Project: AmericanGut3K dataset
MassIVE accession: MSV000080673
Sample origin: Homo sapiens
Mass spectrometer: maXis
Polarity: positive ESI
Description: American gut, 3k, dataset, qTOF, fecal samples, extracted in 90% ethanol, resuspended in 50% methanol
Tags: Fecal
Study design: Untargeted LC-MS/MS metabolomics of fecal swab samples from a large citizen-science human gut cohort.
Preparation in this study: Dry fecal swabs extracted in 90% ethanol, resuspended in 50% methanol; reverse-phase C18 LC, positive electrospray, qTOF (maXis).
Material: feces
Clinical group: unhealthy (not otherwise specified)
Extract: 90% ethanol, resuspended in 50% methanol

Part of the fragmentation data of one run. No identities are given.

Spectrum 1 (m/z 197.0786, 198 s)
strong (>30%): 197.0779
medium (5-30%): 116.9325 136.0784 179.1022 192.0216

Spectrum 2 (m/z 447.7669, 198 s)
strong (>30%): 89.0605 133.0869 166.0909 177.1125 188.1047 232.1331 439.2548 439.7573
medium (5-30%): 144.0744 189.0411 210.1121 221.1381 243.1543 254.1396 276.1583 428.2592 428.7666 436.7729

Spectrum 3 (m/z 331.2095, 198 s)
strong (>30%): 331.2083
medium (5-30%): 329.1890
weak (<5%): 143.1249 154.1234 154.8952 180.1014 201.0030 223.0802 227.1145 245.0490 265.0209 268.9143 269.8440 287.0418 301.1065 311.0313 314.7851 317.8465

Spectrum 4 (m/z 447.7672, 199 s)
strong (>30%): 89.0613 133.0866 166.0905 177.1123
medium (5-30%): 117.0656 188.1024 195.0941 210.1174 217.1029 232.1239 254.1415 262.1505 274.1295 362.2336 395.7278 437.7740 439.2643 439.7607

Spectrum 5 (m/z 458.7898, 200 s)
strong (>30%): 89.0607 133.0869 177.1100 457.2333
medium (5-30%): 87.0461 99.9854 102.0696 124.0808 144.0748 155.0970 166.0906 188.1004 199.1261 221.1331 232.1257 353.2144 450.7870 451.2801

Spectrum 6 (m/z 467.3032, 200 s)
strong (>30%): 89.0596 133.0864 177.1142 450.2781 461.2695
medium (5-30%): 80.0579 124.0813 134.9466 144.0796 166.0877 210.1123 221.1411 232.1303 276.1571 458.7913 459.2845 465.2468 465.7248

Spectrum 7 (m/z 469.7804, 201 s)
strong (>30%): 89.0600 133.0853 166.0934 177.1128 461.2651 461.7699
medium (5-30%): 124.0794 188.1066 210.1154 221.1411 276.1573 439.2529 450.2735 450.7806 458.7905 459.2967 462.2700 467.2342

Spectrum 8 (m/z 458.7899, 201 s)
strong (>30%): 89.0594 133.0866 177.1121
medium (5-30%): 136.9724 144.0775 166.0923 188.1044 199.1282 210.1157 221.1412 232.1326 243.1561 265.1651 298.1682 450.2726 450.7880 453.2314 457.2367

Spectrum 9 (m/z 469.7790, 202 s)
strong (>30%): 89.0607 133.0856 177.1113 188.1032 210.1178 254.1428 450.2778 461.2651
medium (5-30%): 155.1001 156.0790 167.0887 221.1411 276.1616 287.1782 393.2007 458.7844 461.7656 467.3059

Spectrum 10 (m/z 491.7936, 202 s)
strong (>30%): 89.0602 133.0868 166.0920 177.1113 254.1416 461.2676 472.2913 483.2771 483.7816
medium (5-30%): 124.0824 188.1039 221.1378 232.1288 243.1499 276.1532 397.2498 461.7757 481.2991

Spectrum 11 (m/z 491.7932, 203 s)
strong (>30%): 89.0592 133.0867 144.0788 177.1099 188.1033 232.1313 472.2851 480.8039 483.2841 483.7832
medium (5-30%): 90.0644 134.0931 199.1272 210.1194 221.1378 254.1396 309.1931 472.7840

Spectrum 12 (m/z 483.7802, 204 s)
strong (>30%): 89.0607 133.0858 177.1137 221.1396
medium (5-30%): 144.0776 155.0952 166.0903 178.1199 188.1084 199.1254 210.1167 232.1312 243.1492 309.1907 345.1477 472.7907 480.8144 482.2800

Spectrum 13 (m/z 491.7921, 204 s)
strong (>30%): 89.0605 133.0855 166.0879 177.1125 188.1040 210.1189 232.1278 483.2787
medium (5-30%): 144.0786 199.1267 243.1452 254.1403 264.7147 298.1667 309.1933 472.2907 480.8017 483.7858

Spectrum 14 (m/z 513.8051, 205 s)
strong (>30%): 89.0604 133.0859 166.0888 177.1143 210.1190 232.1317 265.1662 505.2961 505.7936 513.8088
medium (5-30%): 131.0685 144.0750 221.1421 254.1418 294.0853 494.3035 502.8246 506.3042

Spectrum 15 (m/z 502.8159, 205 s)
strong (>30%): 89.0587 133.0857 177.1138 221.1449 501.2548
medium (5-30%): 87.0460 134.0854 175.0944 178.1166 188.1008 208.1350 243.1574 254.1434 309.1819 353.2108 437.2322 438.9227 451.2878

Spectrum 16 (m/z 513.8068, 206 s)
strong (>30%): 89.0604 133.0868 177.1121 505.2900
medium (5-30%): 144.0776 166.0945 188.1058 210.1171 221.1395 232.1316 243.1467 254.1460 298.1669 495.3154 502.8117 505.7897 506.2886 512.2010

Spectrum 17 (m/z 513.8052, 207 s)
strong (>30%): 89.0608 133.0874
medium (5-30%): 87.0455 155.1017 177.1147 188.1037 189.1084 199.1268 210.1108 254.1440 287.1477 306.1595 502.8225 503.3078 505.2982 505.7976 511.1993 511.3398

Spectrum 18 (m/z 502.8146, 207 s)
strong (>30%): 89.0604 133.0864 177.1106
medium (5-30%): 95.0869 144.0815 155.0995 162.1159 199.1265 210.1175 221.1371 230.1565 239.1441 265.1641 272.1507 298.1656 337.0974 360.9632 383.6808

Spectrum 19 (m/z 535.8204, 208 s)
strong (>30%): 89.0600 133.0869 177.1133
medium (5-30%): 87.0454 107.0714 134.0862 144.0774 166.0912 210.1198 243.1538 254.1459 276.1557 298.1807 524.8307 525.3325 527.3055 527.8129 528.8083

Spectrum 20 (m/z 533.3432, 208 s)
strong (>30%): 89.0604 133.0860 177.1118 254.1411 527.3049 527.8105
medium (5-30%): 87.0452 166.0920 188.1062 232.1274 265.1660 276.1518 516.3174 516.8216 524.8240 525.3348 525.8241 533.3403

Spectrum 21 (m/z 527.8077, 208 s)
strong (>30%): 89.0609 133.0855 144.0773 177.1098 254.1466
medium (5-30%): 131.0733 134.0947 166.0907 175.0939 188.1043 210.1199 221.1433 243.1635 276.1557 282.0392 524.8118 525.2817 527.8069

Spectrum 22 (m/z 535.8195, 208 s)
strong (>30%): 89.0610 133.0883 144.0803 166.0898 177.1113 188.1053 232.1295 276.1549 524.8264 525.3286 527.3050 527.8059 528.3159 535.8177
medium (5-30%): 210.1133 221.1379 516.3190 533.3397

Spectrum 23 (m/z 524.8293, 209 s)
strong (>30%): 89.0599 133.0874 177.1138 210.1169 221.1401 243.1515 523.2760
medium (5-30%): 80.0561 124.0813 134.0942 144.0780 166.0992 199.1233 230.1496 263.1516 295.6904 482.9387 516.8228

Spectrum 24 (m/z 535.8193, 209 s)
strong (>30%): 89.0603 133.0862 177.1142 221.1368 527.3048
medium (5-30%): 87.0464 144.0777 155.0997 161.1161 188.1035 199.1264 210.1163 265.1636 295.6900 524.8365 525.3356 527.8101 535.8163

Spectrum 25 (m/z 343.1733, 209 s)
strong (>30%): 143.0976 158.9255 163.0807 178.0882 214.9304 217.0196 237.1119 257.0715 281.0572 286.1121 310.1911 320.6882 335.8927 341.0936 341.2514
medium (5-30%): 136.0985 196.9533 341.2049

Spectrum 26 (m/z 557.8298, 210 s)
strong (>30%): 89.0596 133.0866 144.0775 177.1167 210.1142 549.3185 555.8575 557.8333
medium (5-30%): 87.0429 131.0723 166.0943 188.1011 189.0414 232.1319 547.3469 549.1923 549.8340 550.3239

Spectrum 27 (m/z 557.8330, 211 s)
strong (>30%): 89.0607 133.0872 177.1111 188.1039 221.1373 549.3136 549.8208
medium (5-30%): 87.0440 166.0907 210.1149 232.1283 252.1675 538.3252 546.8417 547.3452 547.8412 555.3621 555.8546

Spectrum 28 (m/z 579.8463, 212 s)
strong (>30%): 89.0604 133.0874 177.1138 568.8563 571.3342 579.8475
medium (5-30%): 87.0457 134.0929 166.0904 188.1061 221.1412 232.1314 254.1455 549.3223 569.3599 571.8290 572.3362 577.3668

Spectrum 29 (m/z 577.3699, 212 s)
strong (>30%): 89.0587 133.0855 155.1017 177.1128 221.1349 568.8547 569.3546 571.3306 577.3656
medium (5-30%): 144.0776 178.1173 210.1189 276.1722 295.6948 316.0585 569.8631 571.8337 575.3017

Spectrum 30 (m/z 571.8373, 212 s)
strong (>30%): 89.0602 133.0859 177.1129 232.1308 265.1677
medium (5-30%): 100.0767 124.0814 144.0789 155.0996 188.1067 190.0514 199.1261 221.1370 230.1582 243.1536 254.1477 287.1810 353.2079

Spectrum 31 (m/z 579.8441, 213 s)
strong (>30%): 89.0592 133.0867 177.1129 221.1382 568.8541 571.3302 571.8318 572.3297 579.8411
medium (5-30%): 117.0931 144.0783 166.0896 188.1050 232.1285 243.1510 254.1431 295.6937 569.8571

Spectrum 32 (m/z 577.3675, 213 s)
strong (>30%): 89.0603 133.0848 144.0766 221.1372 568.8596 571.8430 575.3249
medium (5-30%): 115.0395 117.0902 122.0642 177.1139 298.1678 563.2651 569.3422 571.3258 571.3614 575.8151 577.3658

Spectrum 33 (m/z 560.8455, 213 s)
strong (>30%): 89.0615 133.0875 177.1138 199.1228
medium (5-30%): 80.0559 102.0678 117.0913 124.0814 155.1002 188.1047 221.1430 223.1343 243.1539 265.1695 538.3296 541.4102 542.4763 557.8348

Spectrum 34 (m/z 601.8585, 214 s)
strong (>30%): 89.0610 133.0862 177.1104 221.1368 593.3492 593.8503 601.8587
medium (5-30%): 124.0795 134.0920 166.0921 188.1035 210.1156 232.1284 265.1632 590.8570 594.3552 599.3853 599.8893

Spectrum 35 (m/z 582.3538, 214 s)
strong (>30%): 89.0601 124.0793 133.0867 177.1102 199.1258 579.8492
medium (5-30%): 87.0450 102.0664 146.0945 188.1046 221.1362 243.1519 265.1656 309.1851 558.0176 571.3227 575.8386 579.3306

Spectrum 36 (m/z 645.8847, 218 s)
strong (>30%): 89.0579 133.0843 144.0760 177.1098 634.8994 637.3704 643.4033 643.9111 644.0031 645.8873
medium (5-30%): 166.0901 173.1355 254.1402 276.1646 287.1500 601.9901 635.3988 637.8568

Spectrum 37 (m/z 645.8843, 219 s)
strong (>30%): 89.0614 133.0875 177.1124 637.8706 644.0104 645.8832
medium (5-30%): 103.0370 117.0883 124.0820 221.1380 254.1482 615.3689 634.8983 635.3960 635.9081 637.3759 643.4005 643.9113

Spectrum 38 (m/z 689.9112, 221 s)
strong (>30%): 89.0636 133.0880 166.0879 681.3918 687.4241 687.9291 689.9088
medium (5-30%): 103.0379 124.0803 177.1163 181.1352 221.1444 317.7150 466.0774 572.1099 630.3972 670.9005 681.9077

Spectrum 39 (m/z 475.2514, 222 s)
strong (>30%): 475.2546
medium (5-30%): 89.0621 117.0902 133.0884 144.0769 146.0952 166.0915 457.2357
weak (<5%): 129.0579 174.0741 177.1172 188.1029 210.1159 221.0968 277.1536 383.0014 459.0452 469.2689

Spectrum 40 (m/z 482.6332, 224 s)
strong (>30%): 89.0613 102.0691 133.0867 166.0881 177.1092
medium (5-30%): 87.0447 90.0648 91.0722 117.0895 144.0743 155.1007 175.0993 178.1169 179.1210 188.0999 199.1218 221.1432 254.1217

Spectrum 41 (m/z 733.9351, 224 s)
strong (>30%): 731.4647 733.9323
medium (5-30%): 87.0430 89.0613 124.0825 133.0834 177.1136 221.1263 441.0465 492.7998 592.2988 606.2842 723.4621 723.9205 725.4304 731.9642 732.0008 732.3066

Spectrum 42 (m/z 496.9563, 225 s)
strong (>30%): 89.0602 133.0868 144.0844 177.1123 210.1171
medium (5-30%): 102.0700 124.0879 142.9475 156.0785 166.0888 175.7933 188.1031 212.1163 215.1284 221.1426 243.1486 265.1651 437.2108

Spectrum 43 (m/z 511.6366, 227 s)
strong (>30%): 89.0583 133.0863 177.1154 215.1290
medium (5-30%): 102.0712 113.0609 166.0926 171.1023 188.1072 259.1570 303.1838 347.2009 386.9294 465.9879 471.2823 479.2914 480.2791 497.2910

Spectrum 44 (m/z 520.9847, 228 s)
strong (>30%): 80.0548 87.0450 89.0613 124.0805 133.0862 177.1135 199.1257 519.2749
medium (5-30%): 102.0704 146.0970 155.1022 181.1649 211.1254 221.1352 235.7892 309.1933 332.1860 471.0013

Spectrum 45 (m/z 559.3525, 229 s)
strong (>30%): 215.1277
medium (5-30%): 125.1008 197.1181 216.1336 259.1500 303.1856 347.2039 435.2560 479.2894 523.3208 541.3193 542.3276 557.3102 559.3502
weak (<5%): 89.0578 133.0856 135.0808 557.6454

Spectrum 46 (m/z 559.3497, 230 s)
strong (>30%): 215.1292
medium (5-30%): 89.0622 124.0806 144.0778 197.1121 523.3209 524.2894 541.3168 542.3317 556.3134 557.2853 557.3075 557.6451 559.3472
weak (<5%): 133.0837 259.1432 547.1943 555.9798

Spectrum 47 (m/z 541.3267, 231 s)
strong (>30%): 89.0607 133.0863 215.1287 216.1304
medium (5-30%): 124.0793 134.0892 155.0990 177.1090 193.1156 199.1239 221.1393 277.0968 287.7089 309.1707 309.2029 331.7014 523.3097 539.2996

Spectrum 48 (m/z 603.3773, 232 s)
strong (>30%): 215.1268
medium (5-30%): 89.0595 133.0853 177.1080 216.1280 259.1567 303.1809 329.1919 391.2207 479.2813 567.3304 585.3467 586.3479
weak (<5%): 97.1037 197.1192 241.1432 325.2093 579.0032

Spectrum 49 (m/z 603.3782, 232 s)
strong (>30%): 215.1276 585.3462
medium (5-30%): 115.0763 125.0966 133.0863 180.0984 197.1187 216.1335 259.1502 301.1672 303.1825 347.2066 436.2581 567.3367 568.3492 586.3516 600.3449 603.3787

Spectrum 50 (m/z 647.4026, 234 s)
strong (>30%): 215.1278 647.4070
medium (5-30%): 89.0605 133.0833 177.1119 216.1318 217.1394 241.1481 259.1574 303.1823 347.1471 347.2090 391.2309 523.2287 612.3764 629.3743 644.0130 645.0220

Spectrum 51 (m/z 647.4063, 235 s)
strong (>30%): 215.1279
medium (5-30%): 89.0586 133.0867 197.1191 216.1276 259.1514 303.1808 347.2129 478.2251 494.6659 611.3587 624.1782 629.3775 644.0054 645.0071 647.4079
weak (<5%): 180.1408 219.9658

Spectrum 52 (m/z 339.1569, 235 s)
strong (>30%): 339.1578
medium (5-30%): 131.0307 169.0246 175.0737 181.1189 183.1078 214.1248 234.1239 235.0941 246.9776 266.0528 266.1194 270.0676 271.1081 281.1380 317.1836 324.9159 337.2049

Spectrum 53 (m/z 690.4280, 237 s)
strong (>30%): 215.1290 690.4305
medium (5-30%): 89.0606 133.0854 175.0991 177.1121 197.1180 216.1346 259.1531 303.1781 304.1780 656.3854 671.2239 673.3534 673.4028
weak (<5%): 347.2025 579.6918 655.3881

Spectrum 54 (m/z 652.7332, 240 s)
strong (>30%): 89.0610 133.0865 146.0942 177.1122
medium (5-30%): 80.0561 87.0447 124.0804 131.0691 134.0882 144.0752 155.0993 175.0989 199.1275 221.1415 265.1613 309.1983 339.1623 650.3895

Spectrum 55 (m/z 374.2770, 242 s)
strong (>30%): 355.2624 374.2763
medium (5-30%): 107.0862 119.0790 131.0871 133.1007 143.0871 145.1021 187.1547 199.1453 207.1375 212.1511 213.1667 215.1800 239.1788 241.1971 356.2632 357.2717

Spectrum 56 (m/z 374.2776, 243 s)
strong (>30%): 355.2628
medium (5-30%): 145.1027 147.1194 171.1168 213.1627 215.1765 247.1656 255.2047 261.1858 337.2551 349.0013 356.2657 374.2747
weak (<5%): 105.0703 159.1182 229.1568 239.1808 313.2143

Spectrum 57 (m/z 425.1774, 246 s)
strong (>30%): 389.2701 425.1783
medium (5-30%): 117.0897 126.0200 194.9183 233.1721 245.1586 247.1146 271.1990 278.2076 353.2537 365.1600 369.0203 371.2593 373.2702 382.0918 387.1577 405.2401

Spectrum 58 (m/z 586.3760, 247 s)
strong (>30%): 133.0867 199.1328 333.1837 346.1863 464.2233 465.2262
medium (5-30%): 89.0623 188.1051 200.1387 297.1251 334.1876 343.1600 348.2079 406.2038 421.2370 463.2204 466.2393 586.3776

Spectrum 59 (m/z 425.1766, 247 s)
strong (>30%): 425.1784
medium (5-30%): 114.0646 117.0995 122.1042 174.1196 201.0590 212.0090 217.1133 221.1357 250.1264 258.1370 281.0782 285.1628 291.1707 305.1390 355.2823 373.2795 423.2101

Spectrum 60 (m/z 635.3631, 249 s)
strong (>30%): 635.3556
medium (5-30%): 104.0084 133.0863 177.1101 199.1232 221.1461 226.8708 232.1297 239.1163 321.1333 387.1868 504.9888 508.2553 537.8107 558.9327 589.2891 591.3244 633.3516

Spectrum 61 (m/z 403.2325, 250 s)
strong (>30%): 403.2325
medium (5-30%): 111.0778 117.0659 147.1161 166.0874 168.0371 177.1669 193.0544 221.0092 301.1597 322.1021 347.1238 359.0750 365.2513 379.2595 385.0986 385.2552 386.1660

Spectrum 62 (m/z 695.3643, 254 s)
strong (>30%): 280.1194
medium (5-30%): 89.0600 208.0955 252.1158 269.1275 281.1223 282.1262 343.1667 405.2034 406.2012 427.1834 693.3710
weak (<5%): 291.1389 387.1977 550.2648 552.2674 591.3033 695.3561

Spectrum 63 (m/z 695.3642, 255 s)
strong (>30%): 280.1185
medium (5-30%): 208.0949 252.1228 281.1239 282.1302 343.1641 387.1916 405.1991 406.2115
weak (<5%): 253.1247 264.1206 283.1249 301.1533 377.2133 383.1682 427.1927 430.2103 693.6190

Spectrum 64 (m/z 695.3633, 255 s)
strong (>30%): 280.1177
medium (5-30%): 208.0972 252.1274 281.1218 343.1659 405.2008 406.2042 427.1821
weak (<5%): 166.0874 344.1654 377.2068 387.1982 445.2133 508.2429 552.2640 570.2794 589.3098 591.3103

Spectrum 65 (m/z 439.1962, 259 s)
strong (>30%): 379.1681 439.1969
medium (5-30%): 119.0840 121.1033 131.0850 227.1017 231.0694 251.0327 289.0626 295.3177 319.1486 320.1874 351.4115 377.1618 379.0509 380.1533 403.0309 423.3347

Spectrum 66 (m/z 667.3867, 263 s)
strong (>30%): 667.3906
weak (<5%): 143.1063 162.0869 187.0864 222.1839 229.1583 295.1464 337.2476 354.2357 373.1849 385.2251 411.2174 428.0931 550.7692 551.3066 602.0197 642.0334 664.4416

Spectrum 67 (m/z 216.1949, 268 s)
strong (>30%): 113.0968 174.1821
medium (5-30%): 123.1126 137.9616 151.9435 156.1768 163.1086 169.0373 169.0713 170.0932 170.9649 175.1837 176.1129 179.1448 188.0704 189.1730 202.0733

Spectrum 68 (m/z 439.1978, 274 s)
strong (>30%): 439.1931
medium (5-30%): 148.1264 157.1211 172.1041 177.1303 201.1010 222.1428 228.8962 276.1622 297.1740 301.1501 319.1460 322.9126 359.1874 374.8270 379.1757 395.1542 406.4974

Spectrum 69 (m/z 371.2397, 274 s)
strong (>30%): 371.2409
medium (5-30%): 97.1009 131.0925 132.1054 144.0904 149.1355 152.1418 179.1457 189.1582 212.9196 219.0203 237.1553 270.9779 288.9876 308.1325 311.1756 313.9459 339.0023

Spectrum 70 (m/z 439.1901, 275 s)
strong (>30%): 379.1736 439.1952
medium (5-30%): 115.0693 123.1168 133.1037 159.1202 169.0134 177.1260 199.1363 204.0849 207.0511 215.9063 241.1041 260.1326 320.1415 351.0967 375.1533 416.9663

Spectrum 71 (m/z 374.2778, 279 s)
strong (>30%): 355.2632
medium (5-30%): 145.1012 159.1172 199.1483 213.1643 227.1797 239.1784 245.1549 254.2028 337.2528 356.2667 374.2768
weak (<5%): 133.1003 147.1169 171.1174 185.1317 211.1481 255.2100

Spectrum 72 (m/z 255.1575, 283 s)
strong (>30%): 255.1590
medium (5-30%): 84.0832 140.0420 143.1110 156.0652 183.9771 233.1248 235.1181
weak (<5%): 219.1378 238.2555

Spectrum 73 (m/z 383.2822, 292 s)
strong (>30%): 171.1379
medium (5-30%): 172.1412 365.2544
weak (<5%): 366.2552

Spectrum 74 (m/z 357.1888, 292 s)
strong (>30%): 357.1870
medium (5-30%): 147.1207 226.1743 355.2324
weak (<5%): 133.1059 161.0903 187.0595 191.1831 239.1630 240.1938 257.1346 267.9476 294.0420 303.0175 308.1778 314.0978 319.1949 355.1070
